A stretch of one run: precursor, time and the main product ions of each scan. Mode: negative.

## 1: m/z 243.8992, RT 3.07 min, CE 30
-----
61.9870:100.00
151.9123:2.56
197.9059:42.04
243.8994:39.67
-----

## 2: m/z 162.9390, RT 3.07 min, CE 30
-----
61.9870:100.00
116.9197:8.76
-----

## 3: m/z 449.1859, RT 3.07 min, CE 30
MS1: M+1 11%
-----
61.9870:100.00
-----

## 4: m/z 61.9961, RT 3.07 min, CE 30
-----
61.9870:100.00
-----

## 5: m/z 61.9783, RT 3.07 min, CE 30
-----
61.9870:100.00
-----

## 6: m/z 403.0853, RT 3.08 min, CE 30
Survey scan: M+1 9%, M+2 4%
-----
61.9870:100.00
-----

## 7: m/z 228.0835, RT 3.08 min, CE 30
-----
61.9870:100.00
-----

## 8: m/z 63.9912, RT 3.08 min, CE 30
-----
63.9913:100.00
-----

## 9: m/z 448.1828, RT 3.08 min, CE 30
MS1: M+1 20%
-----
61.9870:100.00
-----

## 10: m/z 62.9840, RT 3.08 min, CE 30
-----
62.9841:100.00
62.9910:30.18
-----

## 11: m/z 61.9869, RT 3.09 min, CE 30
-----
61.9870:100.00
-----

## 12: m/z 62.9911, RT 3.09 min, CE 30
-----
62.9841:100.00
62.9909:30.91
-----

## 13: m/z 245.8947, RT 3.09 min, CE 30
-----
61.9870:100.00
199.9012:40.60
245.8947:42.11
-----

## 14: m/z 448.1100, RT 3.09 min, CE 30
-----
61.9870:100.00
-----

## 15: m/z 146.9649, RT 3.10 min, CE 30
-----
61.9870:100.00
-----

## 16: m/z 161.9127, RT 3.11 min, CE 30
-----
61.9870:5.85
115.9195:100.00
161.9128:26.59
-----

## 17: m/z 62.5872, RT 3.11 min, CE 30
-----
61.9869:100.00
62.9839:2.97
62.9910:0.97
-----

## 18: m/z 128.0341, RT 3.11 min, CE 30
-----
126.0421:1.26
128.0342:100.00
-----

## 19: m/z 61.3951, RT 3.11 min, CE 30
-----
61.3959:100.00
61.4204:23.90
61.5782:28.17
61.5903:21.67
61.8546:30.76
-----

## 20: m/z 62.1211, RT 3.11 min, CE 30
-----
61.9870:100.00
-----

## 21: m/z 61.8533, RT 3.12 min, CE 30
-----
61.9870:100.00
-----

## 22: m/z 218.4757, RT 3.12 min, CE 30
-----
57.0816:30.32
63.0665:23.58
100.5558:30.42
216.4859:31.37
216.5083:100.00
-----

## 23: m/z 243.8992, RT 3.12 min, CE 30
-----
61.9870:100.00
151.9126:2.26
197.9059:43.04
243.8993:39.84
-----

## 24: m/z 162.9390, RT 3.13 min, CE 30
-----
61.9870:100.00
116.9197:14.51
-----

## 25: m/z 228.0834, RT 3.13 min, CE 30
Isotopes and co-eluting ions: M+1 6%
-----
61.9870:100.00
-----

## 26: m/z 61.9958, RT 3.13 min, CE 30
-----
61.9870:100.00
-----

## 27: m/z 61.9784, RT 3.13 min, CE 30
-----
61.9870:100.00
-----

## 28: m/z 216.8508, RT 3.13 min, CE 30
-----
71.8921:17.42
85.0281:100.00
124.8899:63.38
146.1878:18.13
150.0296:20.48
170.8858:16.55
188.8943:72.46
-----

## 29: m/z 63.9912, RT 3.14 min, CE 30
-----
63.9913:100.00
-----

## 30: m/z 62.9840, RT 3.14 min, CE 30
-----
62.9841:100.00
62.9910:30.15
-----

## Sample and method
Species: Arabidopsis thaliana
MS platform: Thermo Q Exactive HF hybrid Orbitrap
Method: HILIC amide, negative mode
Material: plant tissue
Data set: Arabidopsis Nit1 knockout metabolomics
Repository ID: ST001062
